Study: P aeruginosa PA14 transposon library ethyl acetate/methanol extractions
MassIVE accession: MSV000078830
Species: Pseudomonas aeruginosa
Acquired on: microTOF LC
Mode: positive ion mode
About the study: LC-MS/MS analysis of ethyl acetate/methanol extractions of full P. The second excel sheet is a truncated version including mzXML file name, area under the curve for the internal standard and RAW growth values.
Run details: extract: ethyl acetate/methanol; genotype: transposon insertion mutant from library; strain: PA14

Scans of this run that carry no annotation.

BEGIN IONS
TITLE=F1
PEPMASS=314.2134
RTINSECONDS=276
132.045 4
144.040 2
145.053 4
146.059 3
158.061 21
159.068 53
160.072 15
162.056 10
163.058 2
172.076 54
173.078 6
174.056 7
175.064 12
176.073 9
183.067 5
184.075 27
185.084 9
186.088 9
187.093 5
188.069 14
189.076 3
196.072 6
198.094 9
200.103 4
202.086 3
210.091 10
212.110 4
216.103 4
224.110 4
228.138 3
230.121 6
245.110 5
296.197 9
297.209 3
312.193 5
314.213 100
END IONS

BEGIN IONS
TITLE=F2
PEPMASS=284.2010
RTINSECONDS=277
95.084 7
118.060 8
123.970 5
132.046 5
145.052 7
146.062 27
147.067 21
148.046 7
158.060 14
159.071 100
160.071 11
161.046 6
162.055 27
170.050 7
172.074 41
173.086 9
174.056 18
175.065 93
183.067 11
184.077 60
185.085 21
186.062 42
187.065 17
188.070 45
189.075 7
198.093 40
199.109 7
200.073 13
202.088 17
212.108 17
216.099 8
224.953 6
226.121 8
228.132 8
268.180 10
284.200 80
END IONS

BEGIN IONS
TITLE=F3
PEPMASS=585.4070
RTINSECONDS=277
162.067 3
172.076 2
198.092 4
251.092 3
254.161 2
270.182 8
271.191 6
272.206 7
274.205 3
276.161 3
287.114 4
288.199 48
289.195 4
296.203 14
297.252 4
298.216 100
299.212 10
300.199 3
302.224 2
310.176 3
311.064 4
314.215 10
315.215 6
321.104 3
362.423 4
391.172 3
410.182 3
415.674 2
433.263 3
440.144 4
440.826 2
537.236 3
552.217 5
562.298 2
END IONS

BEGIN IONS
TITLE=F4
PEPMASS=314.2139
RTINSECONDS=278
116.046 4
130.067 3
146.060 3
156.079 3
158.061 14
159.068 77
160.076 14
162.055 13
172.077 45
173.083 10
174.058 7
175.064 20
176.070 15
183.067 6
184.077 24
185.082 9
186.088 6
188.070 11
189.066 3
196.074 4
198.093 7
199.093 4
200.109 4
202.089 6
210.092 7
211.099 3
212.107 6
216.102 8
224.105 6
226.127 3
230.114 3
240.144 3
245.106 3
296.202 12
312.194 4
314.213 100
END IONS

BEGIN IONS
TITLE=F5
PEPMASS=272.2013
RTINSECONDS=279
129.046 1
130.069 2
131.074 1
146.055 2
147.068 2
148.061 1
155.052 1
156.083 1
159.069 35
160.071 4
167.797 1
168.082 4
172.077 22
173.081 4
174.061 3
175.063 7
176.069 3
177.044 1
183.074 1
184.076 34
185.081 21
186.084 6
187.089 2
188.069 8
189.095 1
198.092 1
199.093 1
200.106 1
201.108 1
202.086 1
212.111 1
214.121 1
231.957 1
270.187 35
272.201 100
END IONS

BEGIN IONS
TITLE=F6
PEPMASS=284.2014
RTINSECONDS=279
105.046 7
130.061 10
146.060 52
147.072 29
158.059 7
159.067 83
161.078 9
162.054 7
168.077 15
168.988 6
169.095 6
172.075 41
174.058 21
175.062 79
176.070 33
183.069 18
184.076 98
185.082 21
186.052 53
187.056 25
188.075 20
190.074 6
196.087 5
198.088 30
201.084 6
202.084 17
210.092 7
212.099 7
214.084 7
216.112 6
221.107 7
225.910 9
240.153 6
266.158 8
267.054 6
284.201 100
END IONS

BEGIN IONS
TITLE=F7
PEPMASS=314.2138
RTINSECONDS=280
130.071 4
132.053 3
146.058 5
154.063 3
158.061 26
159.068 78
160.074 21
162.056 14
172.076 65
173.083 8
174.060 13
175.063 13
176.069 9
183.068 7
184.076 31
185.084 6
186.091 8
187.097 3
188.072 12
196.075 6
198.093 12
199.096 9
200.101 4
202.088 6
210.093 6
212.107 8
216.099 10
224.109 3
226.124 5
230.117 9
238.121 4
244.136 6
296.201 12
297.210 3
312.207 4
314.213 100
END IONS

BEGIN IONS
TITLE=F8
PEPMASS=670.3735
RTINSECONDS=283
134.999 14
135.121 13
147.062 10
153.129 14
161.014 11
169.046 10
170.999 15
175.057 10
178.012 10
182.988 11
211.135 16
219.161 12
245.038 38
246.037 12
263.043 15
276.945 11
289.102 12
302.202 22
313.136 14
315.098 81
329.149 12
331.141 11
345.941 14
357.180 26
373.152 14
379.027 14
381.261 100
384.444 11
409.183 14
467.957 13
503.242 28
527.311 44
537.216 14
543.276 19
544.277 12
572.456 14
END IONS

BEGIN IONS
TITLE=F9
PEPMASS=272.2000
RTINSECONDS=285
120.055 2
133.058 2
144.078 4
146.061 8
147.062 2
147.968 2
158.058 3
159.069 60
160.073 5
161.086 3
168.087 3
169.078 2
170.049 3
172.077 34
173.087 1
175.061 21
176.059 6
184.075 32
185.083 18
186.064 1
188.067 11
189.074 3
198.093 9
214.120 4
228.116 2
240.093 2
242.162 3
244.070 3
249.971 2
258.160 3
270.182 51
270.334 2
272.200 100
END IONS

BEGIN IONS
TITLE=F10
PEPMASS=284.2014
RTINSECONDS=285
104.048 5
106.074 5
116.066 5
119.073 5
120.041 4
132.082 6
142.058 5
145.051 7
146.055 14
147.069 16
158.068 7
159.068 28
160.072 13
168.085 7
172.074 27
173.077 16
175.063 100
176.059 7
184.076 61
185.085 11
186.055 85
187.066 6
188.068 29
189.082 6
197.090 5
198.098 8
200.077 15
201.079 9
202.090 5
212.111 5
214.088 8
224.100 5
240.168 6
255.901 6
272.907 5
284.202 81
END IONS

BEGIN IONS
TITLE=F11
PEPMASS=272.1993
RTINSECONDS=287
105.052 3
115.053 4
146.058 12
147.070 7
148.076 6
152.948 4
158.059 4
159.067 50
160.074 7
162.081 4
166.083 3
168.082 6
168.996 4
171.057 4
172.075 19
174.053 4
175.062 29
176.078 5
177.052 3
184.077 40
185.082 13
186.091 12
188.077 17
189.064 4
198.091 3
199.107 3
200.068 4
202.086 8
203.084 3
218.084 3
225.077 3
226.092 3
229.073 3
254.191 3
270.190 38
272.201 100
END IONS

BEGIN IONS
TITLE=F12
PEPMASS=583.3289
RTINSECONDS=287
125.130 6
136.120 5
147.000 8
160.076 5
171.062 7
172.078 5
177.002 5
185.011 5
217.078 5
221.041 6
239.048 4
262.170 5
263.037 12
270.181 8
271.121 6
271.194 6
272.189 9
285.087 5
285.216 5
286.201 5
288.195 9
289.126 4
296.196 12
297.204 5
298.214 100
299.220 23
305.129 8
308.159 6
312.223 4
314.220 30
317.107 8
332.023 8
333.849 7
363.132 6
387.211 5
561.285 11
END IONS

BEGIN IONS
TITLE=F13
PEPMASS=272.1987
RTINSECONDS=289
120.979 3
129.063 4
130.065 4
144.040 5
145.052 2
146.055 4
147.067 12
159.067 48
160.036 2
161.070 4
168.078 6
172.076 24
173.080 6
174.097 6
174.956 4
175.064 33
176.070 4
177.044 3
183.071 5
184.073 34
185.082 20
186.062 11
188.071 17
189.083 4
199.094 5
202.083 3
227.099 4
256.126 3
270.185 46
272.198 100
END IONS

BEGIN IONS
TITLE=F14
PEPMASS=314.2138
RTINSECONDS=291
120.044 3
146.061 7
158.062 21
159.068 64
160.072 17
162.055 18
170.095 3
172.075 43
173.078 7
174.057 3
175.060 21
176.068 7
183.067 12
184.076 29
185.083 8
186.088 5
188.068 18
189.080 5
190.082 2
196.073 6
198.088 22
199.096 7
200.109 6
202.088 4
203.061 3
210.102 3
212.102 7
214.129 3
216.104 4
230.119 3
240.138 3
242.162 3
263.111 4
296.202 7
312.235 9
314.211 100
END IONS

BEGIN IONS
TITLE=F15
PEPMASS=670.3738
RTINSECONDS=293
71.053 8
85.029 7
129.056 10
147.068 6
153.055 7
158.995 8
169.041 6
173.010 6
177.010 6
185.011 16
211.131 22
221.044 9
229.138 7
245.038 7
257.109 13
263.046 13
269.110 11
287.122 15
305.128 12
306.135 6
315.106 49
317.126 14
329.120 8
331.140 8
333.128 13
335.141 8
373.157 7
381.260 100
391.159 9
409.173 14
503.252 19
519.216 12
527.319 13
537.230 17
543.289 9
561.299 15
END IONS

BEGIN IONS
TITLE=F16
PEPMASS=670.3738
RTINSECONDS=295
85.030 19
129.056 12
139.038 11
153.129 13
171.138 13
173.010 10
177.003 11
185.016 14
191.023 20
203.024 22
219.017 12
221.104 13
239.095 14
245.033 13
245.106 11
263.043 26
263.113 23
281.050 11
287.113 19
313.132 13
315.102 60
317.125 11
333.118 14
335.131 10
357.188 21
373.163 11
381.260 100
391.156 20
409.171 21
503.245 28
519.208 15
527.317 46
537.229 18
538.230 12
543.273 13
561.291 15
END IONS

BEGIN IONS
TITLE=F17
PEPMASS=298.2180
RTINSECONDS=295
133.051 1
144.078 1
145.055 1
147.070 1
157.050 2
158.925 1
159.067 41
160.076 5
161.082 1
167.079 1
168.077 2
172.075 34
173.083 4
175.067 3
176.075 2
184.077 18
185.082 15
186.089 7
187.077 2
188.066 1
189.081 2
192.975 1
196.075 2
198.092 4
199.096 2
200.107 2
210.093 4
211.096 4
214.115 1
224.093 2
227.108 1
242.152 2
277.072 2
294.188 2
296.204 12
298.218 100
END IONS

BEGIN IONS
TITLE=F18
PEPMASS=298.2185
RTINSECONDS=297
81.068 1
117.058 1
132.081 1
145.052 2
146.056 3
147.070 1
152.964 1
156.077 1
159.068 25
160.072 4
168.083 6
169.082 1
172.076 23
173.079 9
174.088 1
175.070 1
183.072 2
184.076 38
185.083 16
186.088 8
187.092 2
196.075 1
197.082 1
198.089 7
210.092 6
211.101 4
212.096 2
212.910 1
214.088 1
215.896 1
228.133 1
229.130 1
232.928 1
245.117 1
296.201 8
298.218 100
END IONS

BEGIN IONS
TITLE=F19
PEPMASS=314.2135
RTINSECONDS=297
130.068 5
132.046 4
146.061 11
147.067 5
156.097 2
158.058 11
159.068 47
160.077 6
161.070 3
162.057 12
172.073 24
173.082 3
174.053 13
175.062 41
176.068 13
179.017 3
184.076 15
185.079 4
186.086 8
188.069 14
189.076 5
197.090 4
198.093 18
202.090 6
203.094 3
209.083 8
214.127 4
224.102 2
227.094 7
230.117 5
245.104 11
263.118 5
296.203 4
300.906 3
312.232 29
314.212 100
END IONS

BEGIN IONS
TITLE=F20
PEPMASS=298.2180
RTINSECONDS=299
145.054 1
158.061 2
159.068 31
160.072 4
168.082 4
172.076 23
173.081 4
175.061 1
183.062 1
184.075 38
185.083 15
186.091 6
196.069 2
198.089 5
199.097 1
210.091 3
211.097 2
228.140 1
242.155 1
268.848 1
296.197 3
298.217 100
END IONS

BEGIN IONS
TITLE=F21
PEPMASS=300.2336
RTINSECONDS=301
159.068 28
160.074 4
168.082 2
172.077 21
173.081 7
184.077 23
185.081 11
186.089 6
198.096 3
298.217 68
300.234 100
END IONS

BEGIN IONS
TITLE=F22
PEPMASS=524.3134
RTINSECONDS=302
70.067 23
85.027 23
93.075 24
167.005 22
179.017 17
193.100 22
203.086 20
207.018 22
210.092 21
211.134 77
221.035 25
221.107 17
223.036 17
225.030 19
227.100 26
245.008 18
263.053 32
263.115 28
270.177 17
271.111 17
286.167 18
296.116 17
298.215 26
311.131 24
318.119 22
329.115 22
331.153 17
332.175 19
355.203 17
357.189 61
373.157 22
381.259 100
390.127 21
409.167 18
415.234 75
507.219 18
END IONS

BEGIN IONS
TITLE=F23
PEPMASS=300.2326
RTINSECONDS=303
146.059 2
159.069 24
160.075 4
168.084 2
172.076 17
173.083 3
184.076 23
185.084 11
186.092 3
198.093 4
199.100 1
298.218 58
300.234 100
END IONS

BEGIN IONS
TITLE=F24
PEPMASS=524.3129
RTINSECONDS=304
86.037 12
153.130 19
158.997 12
170.991 20
182.994 13
185.018 12
191.016 12
195.009 13
211.130 58
221.037 17
221.108 31
245.042 12
245.110 25
258.154 12
263.044 35
263.116 13
269.115 11
274.998 12
287.120 29
288.121 14
289.128 15
290.723 12
305.125 47
314.130 14
317.130 19
329.127 17
332.148 16
335.137 12
349.139 12
355.215 17
357.190 72
358.191 22
379.214 13
381.266 100
409.172 35
433.241 23
END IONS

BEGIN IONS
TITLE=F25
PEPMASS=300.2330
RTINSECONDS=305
159.070 19
160.075 4
172.077 18
173.083 5
184.076 25
185.084 15
186.091 5
198.089 2
298.219 77
300.234 100
END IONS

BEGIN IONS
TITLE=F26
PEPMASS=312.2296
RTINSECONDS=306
83.048 9
143.002 12
146.060 35
147.066 15
153.023 8
153.122 8
158.061 16
159.068 32
172.079 20
175.061 61
176.069 13
184.076 11
185.024 13
185.059 10
185.078 16
188.070 37
191.024 10
196.069 8
198.090 17
202.080 8
203.037 10
209.086 32
210.088 11
212.096 8
221.106 29
227.096 56
228.107 9
245.109 100
246.111 13
263.119 65
264.114 12
281.124 10
305.123 13
305.669 8
310.219 16
312.226 19
END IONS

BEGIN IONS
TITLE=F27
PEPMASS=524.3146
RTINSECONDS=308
98.980 12
129.056 16
134.999 12
158.998 14
169.049 14
171.143 13
177.008 15
185.017 14
185.082 15
201.008 14
203.023 25
207.016 22
211.128 90
227.097 30
245.034 16
245.108 52
246.027 16
263.113 29
269.105 24
287.118 15
300.232 12
305.121 18
313.134 12
317.124 22
331.141 28
332.151 12
335.148 14
347.140 13
348.138 13
357.186 94
373.231 15
381.261 100
391.177 22
409.173 18
415.236 25
433.249 21
END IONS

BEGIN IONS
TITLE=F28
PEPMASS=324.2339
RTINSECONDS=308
88.023 3
116.989 3
125.115 3
130.069 4
145.052 5
146.067 3
158.059 4
159.004 6
159.069 37
160.073 12
168.077 4
172.076 55
173.082 17
178.046 3
183.065 8
184.076 19
185.084 16
186.089 24
198.090 21
199.094 9
199.233 3
210.096 4
212.108 7
214.124 10
224.103 7
226.121 3
227.080 4
231.084 4
235.103 4
245.104 3
264.124 3
271.100 3
284.227 3
286.100 3
299.063 3
324.232 100
END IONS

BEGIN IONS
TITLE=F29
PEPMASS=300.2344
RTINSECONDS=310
158.061 1
159.070 28
160.075 2
168.082 3
172.078 18
173.084 4
184.077 19
185.083 9
186.091 4
187.094 1
198.094 1
298.219 37
300.234 100
END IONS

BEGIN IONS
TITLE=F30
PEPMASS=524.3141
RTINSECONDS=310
85.029 43
116.989 14
153.130 21
169.048 21
175.074 12
182.995 14
185.020 18
187.059 12
201.006 14
203.027 22
203.088 16
211.131 100
219.018 16
221.034 41
227.098 18
245.038 40
245.105 41
263.043 16
263.120 23
264.119 12
272.141 13
287.117 49
299.097 12
305.119 23
313.143 13
323.131 13
331.137 22
349.157 11
357.193 82
373.167 12
381.261 90
382.269 17
391.236 18
397.232 15
409.181 31
433.254 26
END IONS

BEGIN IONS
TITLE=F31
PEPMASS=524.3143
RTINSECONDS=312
85.031 18
153.130 9
158.993 10
169.046 8
179.018 9
185.011 14
187.057 16
201.010 8
203.023 19
211.132 71
219.009 8
227.097 14
229.141 8
245.102 20
260.111 8
263.041 18
263.120 10
274.142 8
281.148 10
287.118 22
288.126 9
305.122 47
313.125 9
315.147 9
317.128 10
331.140 11
355.143 14
357.191 61
373.164 15
381.262 100
382.268 16
391.168 17
397.225 14
409.178 14
415.235 29
433.251 11
END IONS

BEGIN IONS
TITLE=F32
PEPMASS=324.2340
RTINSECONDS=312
105.033 3
116.989 3
124.995 4
132.083 3
146.054 3
159.068 30
160.073 9
162.051 3
168.084 3
169.079 3
171.064 3
172.076 45
173.078 8
182.098 5
183.078 5
184.075 27
184.994 3
185.084 10
186.092 14
190.030 3
197.080 3
198.093 42
199.096 14
200.110 5
210.090 5
211.099 5
212.109 7
214.127 4
215.130 3
225.113 4
226.121 3
231.114 3
256.172 3
258.038 3
271.143 3
324.234 100
END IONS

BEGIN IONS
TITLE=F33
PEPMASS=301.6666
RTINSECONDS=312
116.934 15
142.964 19
158.067 10
158.974 15
159.069 100
160.071 44
162.058 18
169.087 14
172.078 67
173.081 43
175.064 39
176.071 16
183.066 13
184.085 17
185.081 50
186.090 20
189.074 11
192.843 10
200.170 14
203.075 13
206.881 13
216.075 21
221.079 11
226.121 18
228.139 17
242.154 16
245.108 11
263.115 12
286.184 11
293.949 12
299.220 87
END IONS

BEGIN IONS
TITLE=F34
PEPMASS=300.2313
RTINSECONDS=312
93.056 2
109.109 4
144.079 3
159.068 31
160.073 8
167.030 3
168.070 3
172.076 35
173.070 4
174.122 3
176.071 3
176.824 2
184.075 29
185.086 9
186.092 7
188.073 8
189.041 3
190.998 3
200.062 3
203.093 3
215.102 3
226.966 5
227.090 3
244.131 3
245.115 3
246.127 3
248.986 4
254.152 3
263.142 2
286.176 4
295.941 3
298.216 48
300.232 100
END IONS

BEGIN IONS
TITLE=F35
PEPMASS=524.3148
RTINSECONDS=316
85.030 25
98.976 20
153.126 18
158.993 12
169.049 13
177.005 13
185.011 13
201.003 14
203.023 24
207.018 16
209.081 13
211.131 95
221.032 21
221.107 20
227.098 24
245.032 28
245.105 42
263.056 25
263.114 28
269.107 15
281.126 14
287.114 23
289.134 11
305.128 46
306.132 14
317.125 17
331.144 12
332.148 11
347.133 12
349.152 12
357.189 99
381.260 100
391.164 22
409.170 28
415.236 41
433.241 25
END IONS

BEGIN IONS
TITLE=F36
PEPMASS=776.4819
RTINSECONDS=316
85.031 14
129.056 10
153.129 14
171.137 15
185.016 7
201.000 10
245.030 23
245.110 12
263.042 24
264.041 10
269.104 10
281.130 8
287.117 21
301.128 9
305.129 13
313.127 7
317.127 20
329.119 11
331.152 7
337.182 7
349.158 8
373.159 13
378.254 9
391.169 7
399.257 9
409.171 17
410.176 7
415.241 15
416.247 8
433.244 16
451.272 21
543.285 47
561.295 100
562.294 30
563.297 14
585.358 11
END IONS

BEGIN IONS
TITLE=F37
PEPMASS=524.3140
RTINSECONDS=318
71.052 10
98.976 12
124.987 8
153.132 13
167.069 8
171.141 18
185.012 8
205.097 9
211.130 78
221.110 13
227.095 19
233.776 8
245.106 12
251.089 10
263.055 22
271.080 10
281.134 11
283.219 8
287.123 12
289.143 9
306.126 10
321.025 12
327.072 9
329.113 9
335.226 8
337.143 8
355.160 8
356.225 8
357.195 43
370.857 8
381.261 100
386.122 8
391.196 12
409.167 19
415.237 12
448.758 9
END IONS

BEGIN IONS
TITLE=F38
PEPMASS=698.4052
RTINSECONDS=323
47.031 22
111.044 16
112.051 16
129.057 27
143.002 21
166.997 18
171.071 25
189.073 16
199.175 16
200.173 19
203.019 44
209.068 18
211.125 22
212.130 16
263.052 40
273.129 19
286.154 16
315.110 74
333.120 44
345.168 18
349.162 21
373.153 27
391.164 31
409.181 41
409.292 100
410.298 17
419.190 22
440.799 18
501.178 16
503.241 47
531.278 17
537.229 22
555.352 50
556.349 18
589.326 16
674.138 16
END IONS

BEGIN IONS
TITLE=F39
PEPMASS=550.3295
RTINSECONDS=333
93.074 12
98.976 13
161.127 12
169.045 8
173.005 9
185.011 17
195.026 8
203.024 14
204.020 12
205.087 9
211.130 58
214.093 8
221.107 8
227.099 15
229.147 17
245.041 12
245.110 16
256.973 12
257.137 8
263.042 9
263.115 23
271.122 30
273.140 8
277.126 9
281.140 9
285.163 10
295.170 9
305.142 12
317.128 11
323.140 8
351.124 9
357.190 100
407.276 74
408.286 12
453.129 8
460.267 8
END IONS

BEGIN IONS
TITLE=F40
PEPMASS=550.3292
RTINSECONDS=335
98.976 27
112.997 14
137.029 13
143.002 19
169.051 22
177.007 23
180.025 14
185.019 18
187.072 19
195.035 14
203.096 12
207.018 12
211.130 43
213.115 13
214.102 14
229.123 14
235.098 12
245.111 14
253.107 18
263.044 26
263.125 13
281.138 16
289.137 21
305.137 21
313.125 13
325.148 12
331.137 14
349.141 23
357.189 82
358.188 19
407.275 100
408.281 12
409.184 26
410.177 21
441.254 27
451.223 14
END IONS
